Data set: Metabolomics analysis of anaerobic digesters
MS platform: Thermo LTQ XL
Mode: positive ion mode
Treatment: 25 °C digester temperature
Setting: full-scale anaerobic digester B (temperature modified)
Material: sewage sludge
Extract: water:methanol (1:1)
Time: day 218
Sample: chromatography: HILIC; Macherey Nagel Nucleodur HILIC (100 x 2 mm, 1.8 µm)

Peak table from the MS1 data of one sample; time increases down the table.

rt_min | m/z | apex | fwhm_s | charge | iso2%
0.52 | 88.075 | 3.3e5 | 7 | - | -
0.52 | 59.060 | 2.1e5 | 16 | - | -
0.54 | 427.378 | 6.8e4 | 6 | 1 | -
0.56 | 444.404 | 8.6e3 | 4 | - | -
0.57 | 270.279 | 2.5e4 | 4 | - | -
0.59 | 372.274 | 6.3e4 | 6 | 1 | -
0.59 | 267.171 | 1.9e4 | 5 | - | -
0.59 | 254.154 | 1.5e4 | 5 | - | -
0.59 | 277.128 | 1.4e4 | 4 | - | -
0.59 | 391.284 | 1.4e4 | 17 | - | -
0.59 | 310.241 | 1.2e4 | 7 | - | -
0.59 | 286.106 | 9.3e3 | 10 | - | -
0.59 | 296.225 | 7.7e3 | 8 | - | -
0.59 | 273.184 | 7.6e3 | 6 | - | -
0.62 | 364.342 | 2.6e4 | 7 | - | -
0.62 | 289.273 | 2.5e4 | 5 | - | -
0.62 | 306.300 | 2.3e4 | 5 | - | -
0.62 | 227.128 | 1.4e4 | 8 | - | -
0.62 | 368.028 | 1.2e4 | 13 | - | -
0.62 | 279.159 | 1.1e4 | 29 | 1 | -
0.62 | 104.992 | 9.9e3 | 19 | - | -
0.62 | 275.185 | 9.3e3 | 6 | - | -
0.63 | 350.326 | 1.4e5 | 4 | 1 | -
0.63 | 333.299 | 6.7e4 | 6 | 1 | -
0.63 | 319.284 | 4.6e4 | 6 | 1 | -
0.63 | 151.096 | 4.0e4 | 7 | - | -
0.63 | 347.315 | 1.3e4 | 7 | - | -
0.63 | 227.127 | 1.1e4 | 15 | - | -
0.63 | 466.409 | 1.1e4 | 6 | - | -
0.63 | 371.255 | 8.8e3 | 6 | - | -
0.63 | 228.961 | 8.4e3 | 10 | - | -
0.63 | 158.153 | 7.9e3 | 10 | - | -
0.65 | 415.211 | 2.2e5 | 5 | 1 | -
0.65 | 336.310 | 6.7e4 | 5 | 1 | -
0.65 | 473.264 | 2.0e4 | 7 | - | -
0.65 | 249.206 | 1.9e4 | 4 | - | -
0.65 | 308.279 | 1.5e4 | 6 | - | -
0.65 | 502.279 | 1.4e4 | 5 | - | -
0.65 | 291.252 | 1.1e4 | 4 | - | -
0.65 | 355.281 | 7.4e3 | 5 | - | -
0.67 | 432.237 | 2.5e5 | 5 | 1 | -
0.67 | 357.311 | 1.2e5 | 5 | - | -
0.67 | 453.166 | 2.9e4 | 4 | 1 | -
0.67 | 408.368 | 2.4e4 | 6 | - | -
0.67 | 228.232 | 2.0e4 | 6 | - | -
0.67 | 235.154 | 1.5e4 | 5 | - | -
0.67 | 391.341 | 1.2e4 | 8 | 1 | -
0.67 | 114.091 | 1.2e4 | 15 | - | -
0.67 | 267.122 | 1.0e4 | 6 | - | -
0.68 | 425.135 | 8.1e4 | 5 | 1 | -
0.68 | 445.232 | 4.0e4 | 6 | 1 | -
0.68 | 394.352 | 3.1e4 | 6 | 1 | -
0.68 | 377.326 | 2.1e4 | 8 | - | -
0.68 | 216.159 | 2.0e4 | 6 | - | -
0.68 | 474.247 | 2.0e4 | 6 | 1 | -
0.68 | 215.083 | 1.2e4 | 6 | - | -
0.68 | 268.227 | 1.1e4 | 6 | - | -
0.68 | 369.169 | 1.1e4 | 6 | - | -
0.68 | 281.101 | 9.1e3 | 7 | - | -
0.70 | 64.015 | 3.4e5 | 17 | - | -
0.70 | 380.336 | 5.5e4 | 5 | - | -
0.70 | 363.310 | 3.4e4 | 5 | 1 | -
0.70 | 105.042 | 1.5e4 | 9 | - | -
0.70 | 286.107 | 1.1e4 | 17 | - | -
0.70 | 319.263 | 8.7e3 | 6 | - | -
0.70 | 293.105 | 7.4e3 | 6 | - | -
0.71 | 258.242 | 4.2e5 | 4 | 1 | -
0.71 | 228.195 | 1.3e5 | 5 | 1 | -
0.71 | 298.273 | 4.6e4 | 5 | 1 | -
0.71 | 352.305 | 1.0e4 | 6 | - | -
0.73 | 214.180 | 2.9e4 | 5 | - | -
0.73 | 221.174 | 2.4e4 | 6 | - | -
0.73 | 237.102 | 1.3e4 | 3 | - | -
0.73 | 317.247 | 1.1e4 | 8 | - | -
0.74 | 88.075 | 3.4e5 | 11 | - | -
0.74 | 207.159 | 1.6e5 | 5 | 1 | -
0.74 | 244.227 | 4.9e4 | 4 | 1 | -
0.74 | 159.043 | 3.9e4 | 7 | - | -
0.74 | 243.170 | 3.8e4 | 4 | - | -
0.74 | 224.185 | 3.0e4 | 6 | - | -
0.74 | 123.092 | 1.7e4 | 8 | - | -
0.74 | 268.096 | 1.5e4 | 7 | - | -
0.74 | 229.140 | 1.3e4 | 4 | - | -
0.74 | 335.279 | 1.0e4 | 6 | - | -
0.74 | 200.902 | 9.9e3 | 11 | - | -
0.76 | 438.379 | 3.9e4 | 5 | 1 | -
0.76 | 452.393 | 1.8e4 | 6 | 1 | -
0.76 | 111.066 | 1.2e4 | 23 | - | -
0.76 | 249.169 | 1.1e4 | 5 | - | -
0.76 | 200.164 | 1.1e4 | 4 | - | -
0.76 | 271.151 | 8.8e3 | 6 | - | -
0.76 | 540.410 | 8.5e3 | 7 | - | -
0.77 | 59.060 | 2.1e5 | 5 | - | -
0.77 | 424.363 | 7.7e4 | 4 | - | -
0.77 | 144.982 | 5.9e4 | 6 | - | -
0.77 | 286.237 | 4.5e4 | 5 | - | -
0.77 | 142.016 | 2.9e4 | 6 | - | -
0.77 | 324.238 | 1.8e4 | 5 | - | -
0.79 | 288.253 | 3.4e5 | 3 | 1 | -
0.79 | 251.185 | 2.2e5 | 3 | - | -
0.79 | 502.372 | 5.2e4 | 4 | 1 | -
0.79 | 496.420 | 3.3e4 | 4 | - | -
0.79 | 146.980 | 2.4e4 | 6 | - | -
0.79 | 172.133 | 2.2e4 | 4 | - | -
0.79 | 186.149 | 1.7e4 | 4 | - | -
0.79 | 284.258 | 1.7e4 | 3 | - | -
0.79 | 440.321 | 1.5e4 | 5 | - | -
0.79 | 498.363 | 1.1e4 | 5 | - | -
0.79 | 296.258 | 1.0e4 | 10 | - | -
0.79 | 115.075 | 7.8e3 | 6 | - | -
0.80 | 299.258 | 2.7e5 | 5 | - | -
0.80 | 269.211 | 2.5e5 | 3 | - | -
0.80 | 193.143 | 1.9e5 | 4 | - | -
0.80 | 295.226 | 1.6e5 | 3 | - | -
0.80 | 309.227 | 1.0e5 | 3 | - | -
0.80 | 512.414 | 9.7e4 | 3 | - | -
0.80 | 293.210 | 8.4e4 | 4 | - | -
0.80 | 311.221 | 8.4e4 | 3 | - | -
0.80 | 526.430 | 7.9e4 | 3 | - | -
0.80 | 442.337 | 6.7e4 | 3 | - | -
0.80 | 482.404 | 5.9e4 | 4 | - | -
0.80 | 168.138 | 5.9e4 | 3 | - | -
0.80 | 468.389 | 5.4e4 | 4 | - | -
0.80 | 316.284 | 5.1e4 | 5 | - | -
0.80 | 570.456 | 5.0e4 | 3 | - | -
0.80 | 540.445 | 3.4e4 | 4 | - | -
0.80 | 546.399 | 3.1e4 | 3 | - | -
0.80 | 273.167 | 2.6e4 | 3 | - | -
0.80 | 267.195 | 2.0e4 | 5 | - | -
0.80 | 315.252 | 1.9e4 | 5 | - | -
0.80 | 309.205 | 1.8e4 | 5 | - | -
0.80 | 196.169 | 1.4e4 | 4 | - | -
0.80 | 312.253 | 1.4e4 | 4 | - | -
0.80 | 198.148 | 8.3e3 | 6 | - | -
0.82 | 284.221 | 8.0e4 | 4 | - | -
0.82 | 114.091 | 7.0e4 | 4 | - | -
0.82 | 616.461 | 5.2e4 | 4 | - | -
0.82 | 295.211 | 2.6e4 | 3 | - | -
0.82 | 308.095 | 1.7e4 | 8 | - | -
0.82 | 556.405 | 1.2e4 | 4 | - | -
0.82 | 66.149 | 1.1e4 | 13 | - | -
0.82 | 488.339 | 9.9e3 | 10 | - | -
0.82 | 364.091 | 8.0e3 | 9 | - | -
0.82 | 82.052 | 7.8e3 | 10 | - | -
0.83 | 300.289 | 4.0e5 | 4 | 1 | -
0.83 | 244.190 | 3.3e4 | 5 | - | -
0.83 | 319.226 | 1.7e4 | 4 | - | -
0.83 | 140.001 | 1.5e4 | 6 | - | -
0.83 | 496.384 | 1.2e4 | 4 | - | -
0.83 | 301.216 | 8.4e3 | 5 | - | -
0.83 | 242.175 | 8.3e3 | 5 | - | -
0.85 | 60.044 | 3.9e5 | 6 | - | -
0.85 | 406.202 | 3.3e5 | 4 | 1 | -
0.85 | 118.086 | 2.6e4 | 12 | - | -
0.85 | 246.206 | 1.7e4 | 4 | - | -
0.85 | 302.268 | 1.5e4 | 8 | - | -
0.85 | 209.138 | 1.5e4 | 5 | - | -
0.85 | 368.425 | 1.3e4 | 4 | - | -
0.85 | 81.044 | 8.3e3 | 60 | - | -
0.86 | 304.299 | 8.9e4 | 5 | 1 | -
0.86 | 101.071 | 4.2e4 | 9 | - | -
0.86 | 399.357 | 2.1e4 | 5 | - | -
0.86 | 165.109 | 1.7e4 | 14 | - | -
0.86 | 268.098 | 1.0e4 | 5 | - | -
0.86 | 296.135 | 8.5e3 | 8 | - | -
0.88 | 242.284 | 4.0e5 | 5 | 1 | -
0.88 | 358.367 | 2.9e4 | 6 | - | -
0.88 | 330.336 | 2.7e4 | 6 | 1 | -
0.88 | 316.211 | 1.4e4 | 4 | - | -
0.89 | 123.091 | 1.1e5 | 9 | 1 | -
0.89 | 124.086 | 2.1e4 | 15 | - | -
0.89 | 356.352 | 2.0e4 | 5 | - | -
0.89 | 334.295 | 1.9e4 | 5 | - | -
0.91 | 165.109 | 2.2e4 | 5 | - | -
0.91 | 328.321 | 2.0e4 | 11 | - | -
0.94 | 302.305 | 4.8e4 | 8 | 1 | -
0.94 | 227.175 | 3.1e4 | 9 | 1 | -
0.94 | 370.331 | 1.1e4 | 8 | - | -
0.95 | 372.347 | 2.0e4 | 9 | 1 | -
0.97 | 64.015 | 2.0e5 | 9 | - | -
0.99 | 144.047 | 9.0e3 | 14 | - | -
1.00 | 244.263 | 1.5e4 | 5 | - | -
1.02 | 79.989 | 1.6e5 | 19 | - | -
1.02 | 181.037 | 3.2e4 | 10 | - | -
1.02 | 318.300 | 2.7e4 | 11 | - | -
1.02 | 230.247 | 1.5e4 | 8 | - | -
1.03 | 74.096 | 6.0e4 | 19 | - | -
1.03 | 88.063 | 1.9e4 | 15 | - | -
1.03 | 114.091 | 1.9e4 | 10 | - | -
1.03 | 196.067 | 8.3e3 | 8 | - | -
1.05 | 118.086 | 1.2e4 | 10 | - | -
1.05 | 131.081 | 7.8e3 | 16 | - | -
1.06 | 287.116 | 2.4e4 | 11 | - | -
1.06 | 274.267 | 1.5e4 | 11 | - | -
1.06 | 274.282 | 1.1e4 | 9 | - | -
1.06 | 124.087 | 1.1e4 | 9 | - | -
1.06 | 234.040 | 9.9e3 | 18 | - | -
1.06 | 90.060 | 7.4e3 | 12 | - | -
1.08 | 415.324 | 7.8e3 | 14 | - | -
1.09 | 88.075 | 1.1e5 | 9 | - | -
1.09 | 459.350 | 1.1e4 | 51 | - | -
1.09 | 194.070 | 8.3e3 | 95 | - | -
1.11 | 64.015 | 1.4e5 | 13 | - | -
1.11 | 173.078 | 1.0e4 | 6 | - | -
1.11 | 344.041 | 8.6e3 | 17 | - | -
1.12 | 300.201 | 7.6e3 | 10 | - | -
1.14 | 164.110 | 1.6e5 | 40 | - | -
1.17 | 336.053 | 4.5e4 | 83 | - | -
1.18 | 70.065 | 9.2e3 | 8 | - | -
1.18 | 605.034 | 7.9e3 | 5 | - | -
1.20 | 283.049 | 3.9e4 | 79 | - | -
1.23 | 712.066 | 1.6e4 | 34 | - | -
1.23 | 289.040 | 1.5e4 | 24 | - | -
1.23 | 127.049 | 1.1e4 | 21 | - | -
1.23 | 287.113 | 1.1e4 | 10 | - | -
1.24 | 179.040 | 1.5e5 | 50 | - | -
1.26 | 306.263 | 2.0e4 | 57 | - | -
1.26 | 243.097 | 1.4e4 | 25 | - | -
1.26 | 721.055 | 1.4e4 | 45 | - | -
1.26 | 133.085 | 1.2e4 | 10 | - | -
1.27 | 217.104 | 2.9e4 | 39 | - | -
1.27 | 232.043 | 1.9e4 | 36 | - | -
1.27 | 710.069 | 1.0e4 | 25 | - | -
1.29 | 177.043 | 1.6e5 | 65 | - | -
1.29 | 88.075 | 8.7e4 | 15 | - | -
1.29 | 714.063 | 1.6e4 | 43 | - | -
1.29 | 89.059 | 1.3e4 | 15 | - | -
1.29 | 122.096 | 1.0e4 | 32 | - | -
1.29 | 350.326 | 7.5e3 | 23 | - | -
1.30 | 88.063 | 1.4e4 | 25 | - | -
1.32 | 338.050 | 7.9e4 | 93 | - | -
1.32 | 274.266 | 1.2e4 | 16 | - | -
1.32 | 274.280 | 9.1e3 | 12 | - | -
1.32 | 512.414 | 8.9e3 | 16 | - | -
1.33 | 711.069 | 1.7e5 | 88 | - | -
1.33 | 715.063 | 1.6e5 | 80 | - | -
1.33 | 717.061 | 9.3e4 | 79 | - | -
1.33 | 709.072 | 9.0e4 | 87 | - | -
1.33 | 285.046 | 7.1e4 | 75 | - | -
1.33 | 719.058 | 4.5e4 | 86 | - | -
1.33 | 707.075 | 2.7e4 | 79 | - | -
1.33 | 230.046 | 2.0e4 | 8 | - | -
1.33 | 607.031 | 1.2e4 | 19 | - | -
1.35 | 296.135 | 9.0e3 | 20 | - | -
1.36 | 380.336 | 8.9e3 | 16 | - | -
1.36 | 496.419 | 8.3e3 | 38 | - | -
1.38 | 283.035 | 9.0e3 | 5 | - | -
1.39 | 59.060 | 3.0e5 | 13 | - | -
1.39 | 195.122 | 3.0e5 | 25 | 1 | -
1.41 | 151.096 | 9.0e4 | 31 | - | -
1.42 | 79.989 | 1.9e5 | 12 | - | -
1.42 | 83.060 | 5.9e4 | 46 | - | -
1.42 | 168.122 | 4.2e4 | 30 | - | -
1.42 | 287.043 | 3.8e4 | 83 | - | -
1.42 | 458.346 | 3.4e4 | 68 | - | -
1.42 | 269.210 | 8.6e3 | 10 | - | -
1.42 | 165.113 | 8.3e3 | 12 | - | -
1.42 | 339.048 | 7.4e3 | 5 | - | -
1.44 | 175.096 | 2.3e4 | 26 | - | -
1.45 | 716.060 | 1.0e4 | 45 | - | -
1.45 | 735.994 | 7.4e3 | 7 | - | -
1.47 | 713.066 | 2.1e5 | 87 | - | -
1.47 | 212.149 | 4.6e4 | 44 | - | -
1.48 | 59.060 | 2.8e5 | 9 | - | -
1.48 | 88.075 | 7.4e4 | 5 | - | -
1.48 | 210.133 | 1.2e4 | 36 | - | -
1.48 | 287.029 | 7.9e3 | 45 | - | -
1.52 | 79.989 | 2.3e5 | 5 | - | -
1.52 | 113.034 | 8.1e3 | 19 | - | -
1.55 | 88.075 | 6.8e4 | 4 | - | -
1.55 | 245.076 | 1.6e4 | 33 | - | -
1.55 | 424.362 | 9.5e3 | 67 | - | -
1.58 | 124.087 | 1.1e4 | 14 | - | -
1.58 | 285.031 | 1.0e4 | 9 | - | -
1.62 | 59.060 | 2.6e5 | 7 | 1 | -
1.64 | 503.376 | 7.6e3 | 57 | - | -
1.67 | 232.043 | 2.1e4 | 40 | - | -
1.67 | 114.091 | 1.9e4 | 11 | - | -
1.68 | 159.043 | 2.8e4 | 33 | - | -
1.71 | 122.096 | 9.1e3 | 36 | - | -
1.73 | 89.059 | 1.4e4 | 12 | - | -
1.73 | 141.066 | 9.5e3 | 58 | - | -
1.74 | 79.989 | 2.8e5 | 11 | - | -
1.76 | 59.060 | 3.0e5 | 4 | - | -
1.76 | 60.044 | 2.5e5 | 20 | - | -
1.76 | 64.015 | 2.1e5 | 30 | - | -
1.77 | 165.113 | 9.9e3 | 54 | - | -
1.80 | 142.016 | 1.9e4 | 70 | - | -
1.82 | 733.996 | 1.1e4 | 37 | - | -
1.82 | 452.394 | 8.6e3 | 13 | - | -
1.86 | 60.044 | 2.6e5 | 5 | - | -
1.86 | 64.015 | 2.0e5 | 4 | - | -
1.88 | 79.989 | 3.4e5 | 13 | - | -
1.91 | 59.060 | 2.9e5 | 24 | - | -
1.91 | 60.044 | 2.7e5 | 5 | - | -
1.91 | 268.097 | 9.4e3 | 4 | - | -
1.93 | 164.110 | 1.5e5 | 30 | - | -
1.96 | 266.124 | 2.0e4 | 29 | - | -
1.96 | 378.321 | 1.2e4 | 22 | - | -
1.96 | 735.993 | 8.7e3 | 33 | - | -
1.99 | 81.044 | 8.2e3 | 42 | - | -
2.03 | 81.987 | 1.7e4 | 11 | - | -
2.03 | 482.404 | 1.5e4 | 132 | - | -
2.03 | 144.138 | 7.5e3 | 9 | - | -
2.05 | 60.044 | 2.9e5 | 11 | - | -
2.05 | 256.175 | 4.9e4 | 59 | - | -
2.05 | 159.043 | 2.2e4 | 12 | - | -
2.05 | 261.130 | 1.1e4 | 44 | - | -
2.06 | 179.040 | 1.1e5 | 42 | - | -
2.09 | 79.989 | 2.8e5 | 3 | - | -
2.12 | 64.015 | 2.3e5 | 11 | - | -
2.15 | 79.989 | 3.6e5 | 6 | - | -
2.15 | 239.148 | 7.7e4 | 60 | 1 | -
2.15 | 81.987 | 1.2e4 | 8 | - | -
2.15 | 168.065 | 9.9e3 | 29 | - | -
2.17 | 219.122 | 8.4e3 | 37 | - | -
2.19 | 254.159 | 1.7e4 | 24 | - | -
2.23 | 124.087 | 8.0e3 | 11 | - | -
2.26 | 60.044 | 2.7e5 | 10 | 1 | -
2.26 | 105.042 | 9.9e3 | 17 | - | -
2.28 | 358.368 | 8.6e3 | 11 | - | -
2.29 | 159.043 | 1.9e4 | 22 | - | -
2.29 | 391.284 | 7.5e3 | 35 | - | -
2.31 | 81.987 | 1.7e4 | 15 | - | -
2.32 | 64.015 | 2.3e5 | 10 | - | -
2.34 | 79.029 | 8.0e3 | 44 | - | -
2.34 | 283.034 | 7.8e3 | 11 | - | -
2.37 | 204.903 | 7.9e3 | 26 | - | -
2.40 | 254.159 | 1.3e4 | 21 | - | -
2.40 | 165.113 | 7.6e3 | 5 | - | -
2.43 | 59.060 | 2.8e5 | 10 | - | -
2.43 | 122.096 | 7.6e3 | 8 | - | -
2.45 | 101.071 | 1.2e4 | 28 | - | -
2.45 | 206.900 | 1.1e4 | 18 | - | -
2.45 | 285.032 | 7.6e3 | 6 | - | -
2.46 | 60.044 | 3.2e5 | 9 | - | -
2.46 | 64.015 | 2.7e5 | 5 | - | -
2.46 | 114.091 | 1.5e4 | 10 | - | -
2.46 | 731.999 | 7.9e3 | 31 | - | -
2.48 | 59.060 | 2.8e5 | 6 | 1 | -
2.48 | 146.980 | 1.7e4 | 18 | - | -
2.49 | 81.987 | 2.3e4 | 17 | - | -
2.51 | 137.045 | 2.5e5 | 8 | - | -
2.51 | 242.284 | 5.4e4 | 28 | 1 | -
2.51 | 142.017 | 9.0e3 | 6 | - | -
2.52 | 64.015 | 2.9e5 | 4 | - | -
2.54 | 165.113 | 9.4e3 | 15 | - | -
2.58 | 391.284 | 8.7e3 | 15 | - | -
2.60 | 64.015 | 3.0e5 | 20 | - | -
2.60 | 60.044 | 3.0e5 | 9 | - | -
2.60 | 123.091 | 4.1e4 | 18 | - | -
2.61 | 101.070 | 1.2e4 | 17 | - | -
2.63 | 79.989 | 3.5e5 | 6 | 1 | -
2.64 | 268.097 | 8.9e3 | 12 | - | -
2.66 | 252.113 | 1.0e4 | 10 | - | -
2.68 | 79.989 | 3.6e5 | 9 | - | -
2.68 | 285.032 | 8.4e3 | 11 | - | -
2.72 | 177.043 | 1.2e5 | 28 | - | -
2.72 | 496.420 | 9.8e3 | 30 | - | -
2.74 | 181.037 | 2.6e4 | 8 | - | -
2.75 | 330.336 | 8.9e3 | 36 | - | -
2.77 | 82.052 | 1.0e4 | 19 | - | -
2.78 | 340.047 | 6.0e4 | 33 | - | -
2.78 | 83.060 | 4.7e4 | 28 | - | -
2.78 | 81.987 | 1.5e4 | 9 | - | -
2.80 | 60.044 | 2.1e5 | 8 | - | -
2.80 | 253.106 | 1.3e4 | 34 | - | -
2.80 | 394.352 | 1.2e4 | 23 | - | -
2.81 | 227.175 | 2.0e4 | 48 | - | -
2.81 | 438.378 | 1.6e4 | 18 | - | -
2.81 | 122.096 | 1.0e4 | 16 | - | -
2.83 | 546.399 | 1.1e4 | 27 | - | -
2.83 | 194.069 | 8.5e3 | 18 | - | -
2.84 | 300.201 | 5.0e4 | 74 | - | -
2.84 | 165.113 | 9.2e3 | 26 | - | -
2.84 | 716.061 | 8.9e3 | 17 | - | -
2.86 | 59.060 | 3.2e5 | 5 | - | -
2.86 | 342.044 | 2.5e4 | 20 | - | -
2.87 | 101.071 | 1.9e4 | 15 | - | -
2.87 | 285.031 | 1.2e4 | 9 | - | -
2.89 | 136.061 | 2.1e5 | 13 | - | -
2.89 | 468.389 | 1.1e4 | 11 | - | -
2.90 | 502.372 | 2.3e4 | 47 | - | -
2.90 | 123.092 | 1.9e4 | 6 | - | -
2.92 | 88.063 | 1.2e4 | 12 | - | -
2.93 | 145.097 | 1.5e4 | 31 | - | -
2.93 | 234.040 | 7.5e3 | 9 | - | -
2.95 | 60.044 | 1.8e5 | 6 | - | -
2.95 | 305.156 | 1.3e4 | 26 | - | -
2.96 | 452.393 | 9.3e3 | 18 | - | -
2.98 | 252.102 | 9.2e3 | 20 | - | -
2.98 | 268.097 | 8.9e3 | 15 | - | -
3.01 | 136.061 | 2.9e5 | 7 | - | -
3.01 | 81.044 | 8.9e3 | 38 | - | -
3.04 | 301.205 | 8.5e3 | 18 | - | -
3.06 | 60.044 | 2.0e5 | 5 | - | -
3.07 | 136.061 | 3.9e5 | 4 | - | -
3.07 | 283.175 | 2.0e4 | 42 | - | -
3.09 | 59.060 | 2.2e5 | 4 | - | -
3.10 | 114.091 | 1.1e4 | 31 | - | -
